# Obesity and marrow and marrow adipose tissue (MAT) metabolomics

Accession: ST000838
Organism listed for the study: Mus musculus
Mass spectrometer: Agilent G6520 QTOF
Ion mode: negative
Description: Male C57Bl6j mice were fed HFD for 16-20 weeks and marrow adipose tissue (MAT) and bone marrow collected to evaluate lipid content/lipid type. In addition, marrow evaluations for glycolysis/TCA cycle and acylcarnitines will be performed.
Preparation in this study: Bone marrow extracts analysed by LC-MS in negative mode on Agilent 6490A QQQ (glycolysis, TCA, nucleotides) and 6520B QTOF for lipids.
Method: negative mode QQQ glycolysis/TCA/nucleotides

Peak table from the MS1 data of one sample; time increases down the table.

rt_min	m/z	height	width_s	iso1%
13.33	453.326	1.4e3	12	31
13.35	435.255	1.4e3	14	30
13.35	550.223	8.0e2	10	-
13.47	457.238	2.7e3	14	37
13.52	366.272	8.9e2	6	-
13.57	247.040	1.3e3	22	-
13.58	207.071	9.4e2	40	-
13.60	365.271	3.2e3	13	-
13.60	409.239	1.4e3	15	-
13.60	215.031	1.1e3	6	-
13.62	278.924	7.9e2	11	-
13.63	288.800	9.3e2	10	-
13.65	249.976	9.1e2	17	-
13.67	236.860	9.6e2	13	-
13.75	274.106	9.8e2	13	-
13.76	274.102	9.4e2	17	-
13.80	249.974	8.5e2	24	-
13.83	247.044	9.3e2	20	-
13.91	280.236	1.2e3	27	-
13.91	278.924	8.5e2	5	-
14.00	363.254	1.0e3	19	-
14.01	227.204	1.3e3	13	-
14.01	507.225	1.2e3	15	-
14.05	112.051	1.8e3	34	-
14.05	269.248	1.3e3	21	-
14.06	238.909	9.1e2	20	-
14.08	318.859	1.2e3	10	-
14.10	135.044	1.4e3	30	-
14.16	312.843	1.0e3	9	-
14.18	145.096	1.2e3	12	-
14.18	336.889	8.5e2	21	-
14.21	352.780	1.1e3	8	-
14.23	145.099	1.1e3	15	-
14.25	217.032	1.9e3	6	-
14.25	528.266	1.3e3	28	-
14.25	113.027	8.1e2	13	-
14.25	154.062	8.0e2	14	-
14.25	145.060	7.9e2	10	-
14.26	220.936	1.0e3	9	-
14.26	461.277	8.2e2	25	-
14.28	278.847	2.8e3	6	-
14.28	207.070	2.3e3	11	-
14.28	294.822	1.9e3	11	-
14.28	318.864	1.9e3	7	-
14.28	132.946	1.9e3	52	-
14.28	296.819	1.8e3	8	-
14.28	302.890	1.7e3	10	-
14.28	138.941	1.6e3	7	-
14.28	236.916	1.6e3	9	-
14.28	114.979	1.5e3	7	-
14.28	214.869	1.5e3	20	-
14.28	336.810	1.4e3	10	-
14.28	392.789	1.4e3	10	-
14.28	262.622	1.3e3	8	-
14.28	230.841	1.3e3	10	-
14.28	276.855	1.3e3	11	-
14.28	249.978	1.2e3	10	-
14.28	262.954	1.2e3	17	-
14.28	376.821	1.2e3	24	-
14.28	280.845	1.2e3	8	-
14.28	416.760	1.1e3	11	-
14.28	410.747	1.1e3	12	-
14.28	270.842	1.1e3	10	-
14.28	342.828	1.1e3	6	-
14.28	368.756	1.1e3	9	-
14.28	288.803	1.1e3	14	-
14.28	400.785	1.1e3	10	-
14.28	238.912	1.1e3	13	-
14.28	426.721	1.0e3	9	-
14.28	326.845	1.0e3	4	-
14.28	262.874	1.0e3	10	-
14.28	294.882	1.0e3	9	-
14.28	358.799	1.0e3	6	-
14.28	260.878	1.0e3	11	-
14.28	312.849	9.9e2	10	-
14.28	354.780	9.3e2	8	-
14.28	222.886	9.1e2	11	-
14.28	458.752	9.1e2	6	-
14.28	196.905	8.9e2	10	-
14.28	212.875	8.8e2	11	-
14.28	476.711	8.6e2	7	-
14.28	304.776	8.5e2	14	-
14.28	247.044	8.0e2	6	-
14.28	238.862	7.9e2	8	-
14.28	358.853	7.9e2	8	-
14.30	269.249	1.1e3	48	-
14.30	276.852	1.0e3	26	-
14.30	131.083	8.8e2	28	-
14.34	114.056	1.6e3	36	-
14.38	278.929	1.1e3	11	-
14.49	236.915	1.2e3	23	-
14.51	247.042	8.1e2	18	-
14.63	278.930	8.3e2	6	-
14.66	134.943	9.9e2	15	-
14.66	334.827	9.8e2	8	-
14.66	254.882	8.1e2	10	-
14.76	239.016	1.9e3	17	-
14.76	489.278	8.2e2	35	-
14.76	410.746	8.0e2	11	-
14.79	220.940	9.4e2	16	-
14.79	296.817	8.5e2	24	-
14.79	461.273	8.3e2	24	-
14.81	260.999	8.5e2	13	-
14.84	276.972	1.4e3	7	-
14.84	241.218	9.2e2	65	-
14.84	336.810	7.9e2	15	-
14.91	247.041	1.1e3	18	-
14.94	294.820	8.6e2	5	-
14.97	241.216	8.2e2	26	-
15.04	130.087	3.1e3	7	-
15.04	303.233	3.1e3	14	20
15.04	94.925	2.3e3	4	-
15.04	198.894	2.1e3	7	-
15.04	227.202	2.0e3	86	-
15.04	179.056	1.9e3	3	-
15.04	118.969	1.9e3	5	-
15.04	164.071	1.2e3	3	-
15.04	145.098	1.0e3	11	-
15.04	244.904	1.0e3	9	-
15.04	168.990	8.8e2	25	-
15.04	327.234	8.1e2	19	-
15.04	89.025	8.1e2	5	-
15.06	278.847	2.3e3	56	-
15.06	262.873	1.7e3	18	-
15.06	290.798	1.0e3	33	-
15.06	269.247	9.9e2	19	-
15.06	122.968	9.7e2	19	-
15.07	204.914	3.1e3	76	-
15.07	249.975	2.0e3	94	-
15.07	434.225	1.5e3	20	-
15.07	334.819	1.3e3	26	-
15.07	296.819	1.3e3	47	-
15.07	554.344	1.3e3	10	-
15.07	260.881	1.1e3	63	-
15.07	306.772	8.5e2	32	-
15.09	294.822	2.4e3	39	-
15.09	352.781	1.6e3	53	-
15.09	230.842	1.3e3	49	-
15.09	426.718	9.1e2	20	-
15.09	354.781	8.3e2	17	-
15.11	138.942	2.5e3	78	-
15.11	214.869	1.5e3	49	-
15.11	318.859	1.2e3	25	-
15.11	280.844	1.1e3	49	-
15.11	416.761	1.0e3	13	-
15.11	368.755	1.0e3	21	-
15.12	310.794	1.3e3	32	-
15.12	376.817	9.2e2	13	-
15.12	313.236	8.9e2	15	-
15.12	134.941	8.5e2	51	-
15.14	276.853	1.3e3	24	-
15.14	342.824	8.4e2	12	-
15.16	236.862	2.9e3	55	-
15.16	392.788	1.1e3	24	-
15.16	410.745	1.1e3	29	-
15.16	236.914	9.9e2	57	-
15.16	238.909	8.7e2	31	-
15.17	302.888	1.1e3	34	-
15.17	60.993	1.0e3	10	-
15.17	114.980	8.0e2	58	-
15.19	350.787	9.4e2	53	-
15.19	326.843	9.1e2	7	-
15.19	432.732	8.6e2	11	-
15.22	212.874	1.2e3	13	-
15.22	609.316	1.0e3	9	-
15.22	426.714	8.5e2	29	-
15.24	309.208	1.9e3	21	24
15.24	336.810	1.2e3	43	-
15.24	377.164	8.7e2	12	-
15.26	304.154	1.9e3	12	36
15.26	254.880	1.1e3	16	-
15.26	272.835	9.3e2	19	-
15.26	370.753	8.1e2	11	-
15.27	154.939	1.6e3	10	-
15.27	471.245	1.2e3	16	-
15.31	358.801	9.6e2	18	-
15.31	336.891	9.0e2	20	-
15.31	326.849	8.8e2	14	-
15.32	526.264	1.5e3	38	-
15.32	288.803	1.2e3	62	-
15.34	272.831	1.3e3	22	-
15.34	286.916	9.4e2	13	-
15.37	354.777	8.9e2	16	-
15.37	400.788	8.0e2	21	-
15.39	526.767	1.1e3	7	-
15.39	407.280	9.3e2	50	-
15.39	270.840	9.2e2	29	-
15.39	309.102	8.7e2	18	-
15.39	472.252	8.1e2	32	-
15.41	342.825	1.2e3	42	-
15.41	232.837	1.0e3	42	-
15.41	334.823	8.0e2	25	-
15.46	135.044	8.5e2	70	-
15.47	1082.033	1.6e3	9	118
15.49	309.207	1.0e3	23	-
15.49	336.895	7.9e2	11	-
15.51	154.943	1.5e3	8	-
15.51	352.785	1.3e3	13	-
15.51	306.074	8.0e2	13	-
15.52	254.883	8.1e2	8	-
15.54	222.888	8.4e2	32	-
15.56	164.836	9.8e2	61	-
15.57	526.766	9.8e2	23	-
15.59	294.880	9.1e2	7	-
15.62	489.279	1.3e3	59	44
15.62	503.270	9.2e2	6	-
15.64	285.208	1.2e3	14	-
15.64	334.815	9.8e2	9	-
15.65	318.861	8.3e2	11	-
15.69	503.279	9.8e2	8	-
15.69	290.798	8.1e2	45	-
15.72	539.251	9.8e2	10	32
15.72	455.230	8.4e2	12	-
15.72	345.094	8.0e2	22	-
15.74	368.756	8.9e2	14	-
15.75	195.811	1.6e3	57	-
15.75	365.267	1.2e3	22	-
15.75	397.179	1.0e3	5	-
15.77	262.875	1.1e3	16	-
15.79	208.975	1.0e3	15	-
15.80	407.277	8.4e2	14	-
15.80	334.817	7.9e2	19	-
15.82	397.173	8.0e2	10	-
15.84	345.088	9.5e2	21	-
15.87	443.160	1.3e3	16	-
15.92	160.842	2.8e3	71	-
15.92	197.808	2.1e3	68	-
15.94	162.839	2.7e3	73	-
15.94	282.253	1.2e3	76	-
15.94	230.841	9.7e2	45	-
15.95	294.115	2.0e3	8	-
15.99	294.113	2.1e3	12	-
15.99	302.662	1.0e3	11	-
15.99	327.015	9.5e2	21	-
16.00	253.219	1.7e3	58	-
16.00	606.329	1.1e3	9	-
16.02	154.944	1.9e3	53	-
16.02	335.649	8.7e2	8	-
16.04	112.896	8.9e2	81	-
16.04	280.844	7.9e2	32	-
16.05	227.129	1.6e3	11	-
16.05	277.145	1.6e3	56	-
16.05	286.913	1.2e3	35	-
16.05	433.296	1.1e3	99	-
16.05	336.895	8.0e2	26	-
16.07	415.196	1.4e3	9	-
16.10	336.892	8.3e2	18	-
16.12	393.159	1.6e3	13	-
16.14	624.341	2.8e3	12	47
16.14	296.039	1.0e3	14	-
16.14	333.086	8.8e2	10	-
16.15	311.667	2.4e3	11	-
16.17	407.281	9.7e2	42	-
16.20	325.020	1.6e3	43	-
16.20	433.297	1.2e3	30	-
16.20	312.174	1.1e3	11	-
16.22	257.175	1.7e3	16	23
16.22	258.921	1.1e3	55	-
16.24	305.081	9.0e2	11	-
16.24	233.078	8.7e2	14	-
16.24	258.075	8.2e2	7	-
16.25	262.872	9.1e2	18	-
16.25	253.145	8.3e2	10	-
16.27	255.161	1.5e3	11	-
16.27	321.177	8.2e2	6	-
16.30	345.092	1.1e3	24	-
16.30	132.943	9.4e2	20	-
16.33	253.216	1.1e3	20	-
16.33	339.035	9.3e2	41	-
16.35	272.831	8.0e2	47	-
16.37	232.925	2.6e3	69	-
16.37	325.024	1.8e3	13	-
16.37	286.913	1.4e3	22	-
16.37	199.805	1.0e3	65	-
16.40	278.846	1.1e3	9	-
16.42	325.019	1.9e3	10	-
16.42	327.019	1.0e3	45	-
16.42	336.898	9.7e2	8	-
16.45	345.091	1.0e3	10	-
16.47	487.285	2.5e3	60	45
16.47	527.218	1.8e3	10	33
16.47	470.255	1.2e3	21	-
16.47	130.089	1.1e3	8	-
16.47	274.053	1.0e3	64	-
16.47	183.139	9.3e2	9	-
16.47	513.295	8.9e2	34	-
16.47	345.098	8.7e2	11	-
16.48	461.273	1.5e3	72	-
16.48	373.002	1.3e3	8	-
16.48	503.276	1.3e3	31	-
16.48	515.291	1.1e3	12	-
16.48	388.974	1.1e3	7	-
16.50	237.051	2.9e3	7	-
16.50	208.935	1.3e3	34	-
16.50	227.128	1.3e3	11	-
16.50	599.253	7.9e2	9	-
16.52	241.143	2.5e3	8	-
16.52	567.086	1.8e3	6	36
16.52	740.341	1.4e3	13	-
16.52	605.041	1.3e3	6	-
16.52	589.068	1.2e3	5	-
16.52	484.948	1.1e3	8	-
16.52	264.088	1.1e3	6	-
16.52	944.003	9.6e2	19	-
16.52	245.130	8.3e2	8	-
16.53	433.015	2.1e3	49	27
16.53	545.107	2.0e3	6	-
16.53	229.144	2.0e3	8	-
16.53	202.071	1.6e3	4	-
16.53	253.109	1.5e3	7	-
16.53	583.062	1.1e3	4	-
16.53	218.070	1.0e3	5	-
16.53	546.890	9.5e2	7	-
16.55	410.970	2.5e3	15	23
16.55	567.319	2.4e3	8	31
16.55	275.024	1.3e3	8	-
16.55	780.979	1.1e3	10	43
16.55	482.908	1.1e3	10	-
16.55	506.943	9.7e2	11	-
16.55	468.979	8.7e2	19	-
16.55	188.981	8.4e2	20	-
16.57	709.034	2.4e3	13	53
16.57	426.946	2.2e3	20	-
16.57	197.081	1.6e3	8	-
16.57	472.953	1.3e3	18	-
16.57	114.056	9.9e2	64	-
16.57	225.070	9.7e2	7	-
16.57	765.002	8.3e2	12	-
16.58	464.959	2.1e3	56	-
16.58	409.974	1.3e3	11	-
16.58	394.993	9.0e2	17	-
16.58	152.990	8.7e2	10	-
16.58	944.501	8.2e2	17	73
16.60	941.176	2.2e3	14	80
16.60	375.029	1.6e3	14	-
16.60	1002.113	1.5e3	14	97
16.60	963.158	1.1e3	14	69
16.60	758.964	9.8e2	39	-
16.60	537.051	8.5e2	10	-
16.60	1021.087	8.3e2	27	-
16.60	796.954	8.3e2	23	-
16.60	695.546	8.0e2	13	135
16.62	980.135	2.8e3	16	83
16.62	195.103	1.6e3	8	-
16.62	1039.069	1.5e3	20	85
16.62	163.026	1.1e3	11	-
16.62	672.078	1.0e3	16	-
16.62	75.009	9.1e2	7	-
16.62	1077.028	9.0e2	16	-
16.62	161.045	9.0e2	18	-
16.63	174.041	1.5e3	13	-
16.63	605.145	1.4e3	13	-
16.63	161.047	1.3e3	10	-
16.63	105.019	1.0e3	16	-
16.63	676.062	8.7e2	24	64
16.65	1001.111	2.1e3	15	-
16.65	961.155	9.3e2	18	-
16.65	251.129	7.9e2	10	-
16.67	959.155	3.1e3	22	-
16.67	684.555	1.4e3	18	-
16.67	268.055	1.3e3	27	-
16.67	267.044	1.0e3	37	-
16.67	407.982	1.0e3	27	-
16.67	653.090	9.1e2	12	-
16.67	228.026	9.1e2	7	-
16.67	944.171	9.0e2	13	-
16.68	1055.045	2.3e3	31	62
16.68	703.531	1.4e3	24	-
16.68	693.045	1.3e3	25	50
16.68	868.049	1.2e3	24	87
16.68	648.089	1.1e3	25	-
16.68	478.073	1.0e3	21	-
16.68	879.041	8.8e2	18	86
16.70	635.104	2.6e3	17	82
16.70	1036.066	1.5e3	32	67
16.70	354.013	1.4e3	29	-
16.70	261.010	1.2e3	7	-
16.70	485.164	7.9e2	14	-
16.72	711.520	1.3e3	33	94
16.72	508.539	8.7e2	11	-
16.72	524.518	8.4e2	6	-
16.73	636.605	1.5e3	13	56
16.73	1073.020	1.4e3	38	-
16.73	508.044	1.1e3	21	-
16.73	655.081	1.0e3	20	-
16.73	317.058	1.0e3	23	-
16.73	674.562	9.2e2	31	68
16.73	665.572	8.3e2	25	-
16.75	643.594	2.4e3	25	50
16.75	157.022	2.3e3	17	-
16.75	723.005	1.4e3	24	-
16.75	876.539	1.1e3	47	54
16.75	686.049	1.1e3	34	-
16.75	729.998	1.0e3	28	74
16.75	227.203	9.7e2	40	-
16.75	369.992	8.3e2	13	-
16.75	224.065	8.2e2	10	-
16.75	644.317	8.1e2	12	-
16.77	673.064	2.8e3	32	-
16.77	711.023	2.1e3	44	-
